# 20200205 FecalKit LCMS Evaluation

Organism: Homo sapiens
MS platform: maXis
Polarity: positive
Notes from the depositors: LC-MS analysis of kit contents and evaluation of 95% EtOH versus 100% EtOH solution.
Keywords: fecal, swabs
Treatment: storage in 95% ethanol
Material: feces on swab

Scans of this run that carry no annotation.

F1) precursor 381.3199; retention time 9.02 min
strong (>30%): 381.3174
medium (5-30%): 177.0718 181.0651 187.1049 188.1106 193.0626 197.0619 209.0592 221.1283 366.3016 379.1614 379.2099 379.3479
weak (<5%): 212.1285

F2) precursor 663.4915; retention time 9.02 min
strong (>30%): 663.4962
medium (5-30%): 82.9147 159.0929 187.1246 383.3351 421.2595 422.2111 465.3813 576.4493 625.4332 628.4471 660.5460 660.6014 661.5112

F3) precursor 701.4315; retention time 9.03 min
strong (>30%): 701.4312
medium (5-30%): 117.0657 680.5970 699.4755 699.5220
weak (<5%): 147.0921 161.1099 197.0643 201.1459 355.0630 564.4901 698.4781 698.6125 699.5956

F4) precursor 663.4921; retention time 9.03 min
strong (>30%): 663.4976
medium (5-30%): 185.1081 359.2274 414.2974 421.2615 576.4575 627.4425 648.6244 660.5199 660.5718
weak (<5%): 117.0619 307.1143 601.4830 625.4285

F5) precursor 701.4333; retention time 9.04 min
strong (>30%): 701.4318
medium (5-30%): 541.5402 699.4752 699.5491
weak (<5%): 414.2880 455.3280 680.5875 680.6458 698.3498 698.5457 698.6155 699.3439 699.6135 699.7015

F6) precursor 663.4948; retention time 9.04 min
strong (>30%): 663.4899
medium (5-30%): 128.0066 329.1455 421.2558 577.4594
weak (<5%): 410.2219 414.2874 455.2669 576.4422 646.4924 659.5208 660.5494 661.3404 661.4224

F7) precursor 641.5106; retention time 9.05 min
strong (>30%): 237.2046 294.2319 603.4348 605.4497 623.5005 641.5192
medium (5-30%): 145.0388 266.2283 312.2447 330.2452 338.3064 344.2121 624.5081 639.4930

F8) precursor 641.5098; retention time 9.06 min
strong (>30%): 106.0206 145.0387 237.2038 266.2336 294.2324 399.2786 605.4474 623.4998
medium (5-30%): 238.2091 312.2409 338.3090 603.4271 624.5001 639.5657

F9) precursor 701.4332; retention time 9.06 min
strong (>30%): 701.4330
medium (5-30%): 254.2650 522.5191 523.5203 540.5325 662.4529 682.6127 699.5007 699.6174
weak (<5%): 225.0896 251.9939 455.1455 698.4261 699.5596

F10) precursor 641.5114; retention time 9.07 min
strong (>30%): 237.2069 294.2300 381.2688 399.2805 623.5015 641.5040
medium (5-30%): 106.0218 145.0367 266.2320 295.2379 312.2420 330.2523 536.4693 624.4938

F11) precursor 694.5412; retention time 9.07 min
strong (>30%): 414.2946
medium (5-30%): 145.0797 147.0947 158.0606 159.0938 161.1134 185.1127 201.1447 211.1283 215.1662 321.2457 339.2552 415.2979 694.5458

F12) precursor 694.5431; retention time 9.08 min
strong (>30%): 414.2945
medium (5-30%): 161.1105 175.1257 177.1064 339.2576 415.2992 694.5456
weak (<5%): 76.0071 133.0775 149.1092 201.1464 215.1632 321.2487 416.3014

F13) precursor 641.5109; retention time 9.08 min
strong (>30%): 145.0379 237.2055 294.2326 381.2699 399.2799 623.5009 641.5080
medium (5-30%): 106.0225 238.2093 266.2322 295.2411 312.2419 536.4684 603.4376

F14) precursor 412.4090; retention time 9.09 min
strong (>30%): 412.4081
medium (5-30%): 159.0960 161.1081 195.0423 305.1530 339.2556 394.2981 394.3966 395.3837 410.2344
weak (<5%): 160.0954 223.0837 257.1837 322.2694

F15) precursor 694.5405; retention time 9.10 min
strong (>30%): 414.2943
medium (5-30%): 161.1119 321.2462 339.2579 340.2623 415.2968 694.5421
weak (<5%): 149.1089 158.0598 159.0944 163.0898 175.1276 201.1463 416.2994

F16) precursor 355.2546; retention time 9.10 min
strong (>30%): 159.0946 355.2509
medium (5-30%): 117.0456 130.0544 133.0769 135.0928 145.0782 147.0940 163.0603 177.1072 207.1187 213.1462 353.1494 353.2128

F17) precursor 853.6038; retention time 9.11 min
strong (>30%): 853.6053
medium (5-30%): 81.0004 117.0633 331.2779 344.2243 347.0650 655.4676 685.4728 738.5023 849.5967 849.8218 850.4502 851.5766 851.9181

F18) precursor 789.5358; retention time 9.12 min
strong (>30%): 789.5366
medium (5-30%): 89.0279 157.0996 209.0937 293.1859 296.1542 367.7191 606.6293 620.4323 623.4670 786.5200 786.5622 787.5486 787.6173

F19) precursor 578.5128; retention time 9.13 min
strong (>30%): 578.5128
medium (5-30%): 193.1495 217.1410 263.2271 277.1280 321.1536 329.1372 334.2301 335.2368 517.3015 561.5170 575.4271 575.4683 576.4937

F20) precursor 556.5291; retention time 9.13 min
strong (>30%): 270.2652 538.5173 556.5270
medium (5-30%): 252.2558 268.2488 271.2673 520.5076 539.5176 540.5237
weak (<5%): 121.0725 288.2794 521.5117 553.2569 554.5162

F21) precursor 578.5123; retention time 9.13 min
strong (>30%): 578.5110
medium (5-30%): 352.2462 575.3655 576.4850
weak (<5%): 81.0412 123.0525 165.1129 299.3073 309.1565 334.2313 535.3183 561.4736 575.5016 576.3177

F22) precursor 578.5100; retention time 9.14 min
strong (>30%): 578.5115
medium (5-30%): 352.2458 559.4660 575.4610
weak (<5%): 123.0139 123.9835 197.0655 237.0966 407.0100 411.2867 575.3046 576.4671 576.5194 576.5903

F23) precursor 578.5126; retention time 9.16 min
strong (>30%): 578.5142
medium (5-30%): 82.9129 575.5790
weak (<5%): 181.0627 216.9117 260.2285 293.1536 541.4161 562.5060 575.4707 575.5264 576.3058 576.4191 576.5027

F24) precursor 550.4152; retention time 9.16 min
strong (>30%): 298.3344
medium (5-30%): 93.0390 109.0734 155.0647 173.1106 181.0804 185.1190 195.0984 209.1037 237.0932 268.2918 284.2865 458.3510 548.3094

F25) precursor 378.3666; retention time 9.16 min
strong (>30%): 378.3658
medium (5-30%): 86.0656 137.0315 169.1333 261.0933 293.1183 319.1378
weak (<5%): 123.0150 173.0860 173.1142 209.0635 237.0865 244.1736 254.9701

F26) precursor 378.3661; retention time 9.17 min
strong (>30%): 378.3647
weak (<5%): 95.0551 123.0147 124.9983 137.0790 140.0864 170.0817 209.0622 236.0969 251.1428 277.1300 280.1442 336.9733 361.2621

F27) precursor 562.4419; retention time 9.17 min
strong (>30%): 559.4669 560.4769 562.4385
medium (5-30%): 98.0380 135.0899 149.1117 181.1359 291.2238 293.2344 523.4524 541.4800 542.5299 544.5002 559.3627

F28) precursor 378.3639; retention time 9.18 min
strong (>30%): 378.3660
weak (<5%): 124.9985 133.0749 138.0439 201.1452 209.0625 231.0797 263.1476 269.2175 290.1330 321.1609 376.1947 376.2553 376.3058

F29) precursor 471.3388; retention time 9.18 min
strong (>30%): 132.9988 471.3367
medium (5-30%): 123.0168 126.9956 132.0756 134.0015 187.1299 261.0980 275.0757 383.2837 430.0013 439.2334 469.1620 469.2672

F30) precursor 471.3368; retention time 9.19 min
strong (>30%): 471.3386
medium (5-30%): 132.9975 281.1215 469.1882 469.2368
weak (<5%): 123.0246 165.0255 255.0982 282.1246 287.1889 311.1399 383.2925 427.2631 469.3621

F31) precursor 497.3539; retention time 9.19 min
strong (>30%): 497.3527
medium (5-30%): 132.9992 251.0734 253.0923 495.2539 495.3160
weak (<5%): 134.0063 249.1247 251.1127 267.1293 281.0915 323.1854 409.2965 494.5609

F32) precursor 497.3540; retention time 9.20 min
strong (>30%): 132.9988 497.3549
medium (5-30%): 237.0939 495.2339
weak (<5%): 147.0956 155.1233 183.0450 193.0694 211.0744 261.1415 265.0962 418.2286 421.2198 451.4031

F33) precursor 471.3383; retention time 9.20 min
strong (>30%): 471.3376
medium (5-30%): 111.0536 133.0011 202.0639 220.0823 273.2056 469.2375
weak (<5%): 207.0818 247.0771 255.1966 275.1112 279.1488 291.1075 419.3641

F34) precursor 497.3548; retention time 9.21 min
strong (>30%): 497.3554
medium (5-30%): 132.9981 495.2219
weak (<5%): 123.0571 151.0092 163.0499 211.0738 251.0747 308.1090 325.1570 409.3081 439.1847 454.9879 494.3394

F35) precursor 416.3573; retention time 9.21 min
strong (>30%): 151.0525 416.3582
medium (5-30%): 150.0467 152.0566 191.0876 205.1019
weak (<5%): 122.0467 153.0597 172.0783 177.0678 211.0793 414.2569 414.2959 414.3723

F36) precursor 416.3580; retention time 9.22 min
strong (>30%): 151.0516 416.3564
medium (5-30%): 123.0549 124.0164 150.0438 152.0549 166.0671 191.0870 414.2984
weak (<5%): 121.0406 189.1159 192.0917 216.1661 255.0510

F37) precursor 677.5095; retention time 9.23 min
strong (>30%): 675.4969 677.5099
medium (5-30%): 397.2614 435.2751
weak (<5%): 303.2259 398.2570 436.2680 633.3963 634.4377 640.5373 657.5502 674.5776 674.6158 675.2007

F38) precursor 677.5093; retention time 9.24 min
strong (>30%): 677.5104
medium (5-30%): 435.2742 564.4879 590.4614 675.5032
weak (<5%): 123.0142 357.2743 397.2670 430.3264 436.2877 659.4885 674.9568 675.1862 675.4279

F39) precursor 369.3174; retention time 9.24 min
strong (>30%): 187.1033 369.3163
medium (5-30%): 186.0956 199.1032 367.1699
weak (<5%): 123.0139 151.0482 183.0422 185.0850 188.1087 193.0657 213.1227 235.1184 354.2948

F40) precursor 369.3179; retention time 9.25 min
strong (>30%): 187.1028 369.3191
medium (5-30%): 186.0948 367.1600
weak (<5%): 146.0706 183.0487 188.1031 199.1093 200.1126 211.0819 238.0978 308.1428 354.2950 367.2135

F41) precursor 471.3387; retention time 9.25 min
strong (>30%): 471.3375
medium (5-30%): 104.9639 469.2434 469.2668
weak (<5%): 110.0705 118.9800 161.0814 169.0643 181.0583 183.0491 193.1392 223.0762 401.2768 411.3176

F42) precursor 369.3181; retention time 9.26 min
strong (>30%): 369.3187
medium (5-30%): 186.0960 187.1035
weak (<5%): 123.0170 124.0241 172.0799 173.0868 174.0992 188.1072 200.1083 295.1364 354.2982 367.1626 367.1912

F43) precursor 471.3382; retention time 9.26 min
strong (>30%): 471.3366
medium (5-30%): 104.9643 411.3185 469.2434
weak (<5%): 98.0311 123.0163 125.0297 214.1013 237.1745 239.0679 315.2016 339.1024 351.2006 469.3259

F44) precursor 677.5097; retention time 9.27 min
strong (>30%): 677.5093
medium (5-30%): 590.4702
weak (<5%): 99.0480 145.0742 357.2726 358.2631 417.2865 435.2738 436.2756 564.4899 674.5670 675.3715 675.4949 675.6396

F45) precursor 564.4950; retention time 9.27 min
strong (>30%): 564.4952
medium (5-30%): 123.0546 165.1437 195.0938 264.2526 282.2657 283.2581 310.2949 550.5168 561.5201 562.4454
weak (<5%): 281.1169 503.3311 561.1101

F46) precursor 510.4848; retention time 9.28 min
strong (>30%): 492.4741 493.4790
medium (5-30%): 97.0723 121.0744 152.1187 240.2558 270.2651 475.4476 494.4857 508.5386 510.4798
weak (<5%): 251.2243 337.1292 508.2857

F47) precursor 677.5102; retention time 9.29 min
strong (>30%): 677.5095
medium (5-30%): 435.2741 590.4756
weak (<5%): 147.0900 355.2535 357.2695 436.2780 591.4805 659.5023 674.5648 674.6135 675.3183 675.4850 675.5646

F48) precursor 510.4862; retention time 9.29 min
strong (>30%): 492.4738 494.4871
medium (5-30%): 81.0382 95.0560 207.0827 235.1108 251.1065 270.2685 288.2803 475.4517 476.4680 493.4747 508.2616 508.4579

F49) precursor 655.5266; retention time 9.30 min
strong (>30%): 163.0506 251.2214 280.2518 308.2477 309.2461 326.2583 327.2642 357.2724 358.2315 413.2948 550.4800 637.5167 639.5215 655.5263

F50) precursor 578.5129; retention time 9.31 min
strong (>30%): 576.4604 578.5129
medium (5-30%): 122.0795 123.0904 137.0313 201.0329 298.2722 299.2449 448.3569 562.4953 572.5103 576.3090 576.3787 576.5607

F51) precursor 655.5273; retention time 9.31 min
strong (>30%): 308.2489 413.2954 637.5164 655.5300
medium (5-30%): 145.0367 251.2243 280.2498 309.2494 326.2611 330.2527 358.2319 395.2892 414.2936 638.5206

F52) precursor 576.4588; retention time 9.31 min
strong (>30%): 576.4576
medium (5-30%): 334.2362 334.3271 557.4782 573.3608 573.4637 574.4398 574.4987
weak (<5%): 233.0952 264.1455 294.3100 452.7304 530.5856 573.2735

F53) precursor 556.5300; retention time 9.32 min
strong (>30%): 538.5190 556.5275
medium (5-30%): 254.2330 266.2715 284.2809 285.2874 302.2878 312.2428 326.2928 331.2592 520.5084 539.5199 540.5267 554.2822

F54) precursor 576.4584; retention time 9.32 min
strong (>30%): 576.4576
medium (5-30%): 334.2252 573.3201
weak (<5%): 97.0738 153.0473 181.0622 181.0824 182.0803 292.2363 320.2257 327.1407 329.1461 573.2866 573.5363

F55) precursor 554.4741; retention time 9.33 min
strong (>30%): 312.2421 551.6321
medium (5-30%): 223.0466 237.2048 254.2369 264.2595 284.2839 330.2536 371.0983 470.2230 520.5131 538.5159 539.5220 552.6297

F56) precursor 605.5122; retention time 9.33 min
strong (>30%): 603.4340 603.4940 605.5111
medium (5-30%): 125.1072 223.0829 261.1449 321.2284 322.2292 323.2439 441.3766 503.4062 589.5159 602.3184 602.5373

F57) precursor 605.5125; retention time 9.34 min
strong (>30%): 603.4955 605.5123
medium (5-30%): 323.2450 603.4520
weak (<5%): 305.1151 321.2276 324.2373 324.2625 328.2227 330.2546 508.7592 587.4969 602.5604 603.5723

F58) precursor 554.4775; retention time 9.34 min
strong (>30%): 551.6292
medium (5-30%): 252.2550 254.2340 264.2567 298.3374 299.3361 312.2464 330.2528 551.2877 551.3482 552.6364 554.4846
weak (<5%): 119.0615 237.2005

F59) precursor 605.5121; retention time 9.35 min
strong (>30%): 605.5112
medium (5-30%): 323.2473 603.4420 603.4943
weak (<5%): 97.0729 123.0160 124.0617 321.2248 322.2354 587.5010 602.4930 602.5364 603.2715 603.5949

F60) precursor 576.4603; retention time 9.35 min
strong (>30%): 576.4579
medium (5-30%): 123.0917 334.2244 367.1666 573.3208 573.4938 573.5453
weak (<5%): 79.0210 139.0886 197.0581 251.1091 316.1420 329.1485 574.2717

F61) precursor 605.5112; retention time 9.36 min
strong (>30%): 605.5133
medium (5-30%): 323.2467 603.3177 603.4354 603.4850
weak (<5%): 165.0670 324.2520 393.3415 567.4774 587.4983 602.2878 602.5148 602.5485 603.3467

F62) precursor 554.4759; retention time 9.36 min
strong (>30%): 312.2431 551.6319 552.6302
medium (5-30%): 76.0066 237.2046 252.2512 264.2537 313.2433 330.2547 518.4904 536.5005 537.5018 550.6266 551.2823

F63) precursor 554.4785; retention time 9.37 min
strong (>30%): 264.2563 312.2424 330.2537 536.4988 537.5056 551.6301 552.6339
medium (5-30%): 76.0073 237.2070 313.2481 518.4943 519.4916 538.5187 551.2449

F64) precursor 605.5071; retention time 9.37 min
strong (>30%): 603.4446 605.5099
medium (5-30%): 237.0894 323.2469 379.1665 403.8998 602.5419 603.2940 603.4877
weak (<5%): 274.2505 289.1223 324.2508 589.5503 603.2418

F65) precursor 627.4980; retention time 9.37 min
strong (>30%): 625.4868 627.4962
medium (5-30%): 118.0663 147.0148 191.0114 351.1708 371.0991 383.2931 399.2776 401.3242 485.3414 511.3669 625.2921 625.4090

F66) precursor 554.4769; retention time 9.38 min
strong (>30%): 264.2543 312.2426 330.2525 551.6320
medium (5-30%): 76.0078 237.2054 313.2449 331.2602 518.4944 536.5067 537.5054 538.5150 552.6343 554.4819

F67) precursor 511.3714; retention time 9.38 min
strong (>30%): 147.0151 509.2325 511.3693
medium (5-30%): 148.0208 181.0649 228.2200 232.1903 293.1183 381.1815 443.8562 465.2149 475.4440 509.4223 509.5832

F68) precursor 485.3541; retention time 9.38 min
strong (>30%): 147.0169 483.2426 485.3515
medium (5-30%): 123.0137 132.9995 163.0479 181.0663 221.0915 238.0965 255.1039 349.1589 353.1784 483.2930 483.4107

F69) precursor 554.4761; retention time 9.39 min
strong (>30%): 312.2423 330.2517 551.6301
medium (5-30%): 76.0063 237.2051 252.2493 264.2567 313.2428 485.3528 518.4861 536.5046 551.2767 552.6342 554.4788

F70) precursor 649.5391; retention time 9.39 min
strong (>30%): 649.5393
medium (5-30%): 445.2621 647.3305 647.5018
weak (<5%): 209.0590 274.1396 295.1343 344.2174 377.1855 405.2568 621.4149 646.4114 646.5477 647.4235

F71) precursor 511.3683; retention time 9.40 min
strong (>30%): 147.0137 509.2428 511.3706
medium (5-30%): 95.0571 182.0669 197.0571 210.0690 223.0763 237.0973 251.0773 251.1091 253.0881 293.1642 475.4445

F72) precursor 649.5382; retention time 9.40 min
strong (>30%): 649.5393
medium (5-30%): 647.3162 647.3666 647.5009 647.5588
weak (<5%): 123.0158 329.1476 367.2753 565.3820 567.3718 592.5305 613.4753 646.5240 647.4138

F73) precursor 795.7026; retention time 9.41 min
strong (>30%): 409.3371
medium (5-30%): 175.1127 410.3410 411.3422 427.3498 428.3480 792.6114 793.5242
weak (<5%): 157.0993 305.1632 399.1535 450.3611 466.2818 793.3485

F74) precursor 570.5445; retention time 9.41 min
strong (>30%): 552.5338 570.5458
medium (5-30%): 133.0806 255.1185 266.2689 284.2851 485.3576 510.4848 534.5186 551.5179 553.5349 567.2704 568.4612 568.5186

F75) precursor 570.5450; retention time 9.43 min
strong (>30%): 552.5349 570.5454
medium (5-30%): 254.2685 266.2733 268.2527 284.2816 302.2946 326.2907 485.3516 510.4813 534.5273 552.4886 553.5344 567.2834

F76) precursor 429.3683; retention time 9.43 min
strong (>30%): 165.0693 429.3664
medium (5-30%): 123.0170 149.0705 163.0893 164.0612 166.0717 175.0910 177.0688 191.0869 193.1048 205.1044 369.3408 427.2297

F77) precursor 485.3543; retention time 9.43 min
strong (>30%): 132.9989 485.3537
medium (5-30%): 483.2482
weak (<5%): 95.0577 134.0033 137.0348 181.0609 195.0832 202.0597 223.0821 281.1285 397.2798 483.3562 483.4545

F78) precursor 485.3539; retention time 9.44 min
strong (>30%): 485.3543
medium (5-30%): 118.9806 132.9988 483.2555
weak (<5%): 181.0620 183.1616 188.9558 195.0800 197.0538 295.1403 397.2939 483.2193 483.2993 483.3662

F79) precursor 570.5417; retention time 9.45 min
strong (>30%): 510.4841 552.5338 553.5337 570.5427
medium (5-30%): 238.2349 256.2505 266.2721 268.2524 284.2803 485.3476 492.4810 511.4901 512.5023 568.5474

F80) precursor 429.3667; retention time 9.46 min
strong (>30%): 165.0690 429.3670
medium (5-30%): 137.0717 163.0910 164.0622 166.0735 177.0737 191.0879 205.1012 427.2326 427.2993
weak (<5%): 135.0569 175.0889 427.1801

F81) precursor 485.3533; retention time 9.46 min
strong (>30%): 485.3528
medium (5-30%): 104.9652 118.9818 124.0690 133.0007 138.0410 425.3248 483.2163 483.2497
weak (<5%): 123.0115 197.0626 235.1151 279.1038 397.3136

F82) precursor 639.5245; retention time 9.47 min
strong (>30%): 639.5204
medium (5-30%): 147.0934 161.1093 247.1578 353.1838 357.2745
weak (<5%): 187.1272 197.0567 268.2824 338.3128 339.3178 358.2734 541.0306 637.3702

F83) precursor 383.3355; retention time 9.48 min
strong (>30%): 383.3354
medium (5-30%): 186.0955 187.1053 199.1010 200.1125
weak (<5%): 188.1041 197.0641 198.0944 211.1049 237.0913 267.1125 338.3295 381.1793 381.3188

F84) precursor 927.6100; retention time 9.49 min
strong (>30%): 927.6064
medium (5-30%): 485.3511 765.5543 766.5566
weak (<5%): 221.0954 345.2176 486.3557 487.3515 767.5634 858.5335 900.6212 925.4481 925.5199 925.6816

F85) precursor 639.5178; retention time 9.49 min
strong (>30%): 639.5182
medium (5-30%): 357.2690 637.5201
weak (<5%): 145.0446 157.0847 247.1566 264.2552 295.0984 353.2578 358.2735 605.4576 636.5381 637.3655 637.4703

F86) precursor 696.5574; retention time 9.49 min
strong (>30%): 414.2953
medium (5-30%): 159.0951 161.1125 177.1093 201.1468 321.2481 339.2611 415.2973 639.5195 640.5282 696.5617
weak (<5%): 135.0917 238.1320 419.2456

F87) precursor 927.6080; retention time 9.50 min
strong (>30%): 927.6052
medium (5-30%): 765.5497 766.5580 767.5553
weak (<5%): 414.2844 485.3568 558.4102 592.5369 593.5380 699.4979 855.6197 856.6216 857.6335 859.7761

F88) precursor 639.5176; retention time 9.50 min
strong (>30%): 639.5170
medium (5-30%): 357.2699 637.5170
weak (<5%): 121.0761 161.1104 308.2434 338.3066 358.2742 519.5228 605.4388 605.4568 623.5042 636.3084 636.3415

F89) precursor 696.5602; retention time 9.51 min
strong (>30%): 414.2962 415.2986
medium (5-30%): 159.0943 161.1126 175.1277 185.1124 189.1454 201.1477 321.2456 339.2583 416.3062 419.2458 639.5240 696.5541

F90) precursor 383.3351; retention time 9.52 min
strong (>30%): 383.3348
medium (5-30%): 187.1035 188.1037 200.1106 381.1793
weak (<5%): 121.0379 163.0527 171.0717 172.0799 185.0878 186.0942 199.1043 213.1226 368.3135

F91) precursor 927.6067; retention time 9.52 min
strong (>30%): 927.6075
medium (5-30%): 765.5538 766.5565 856.6198
weak (<5%): 166.1061 271.0983 354.2145 413.2848 539.3549 592.5252 623.8249 767.5562 853.5712 855.6199
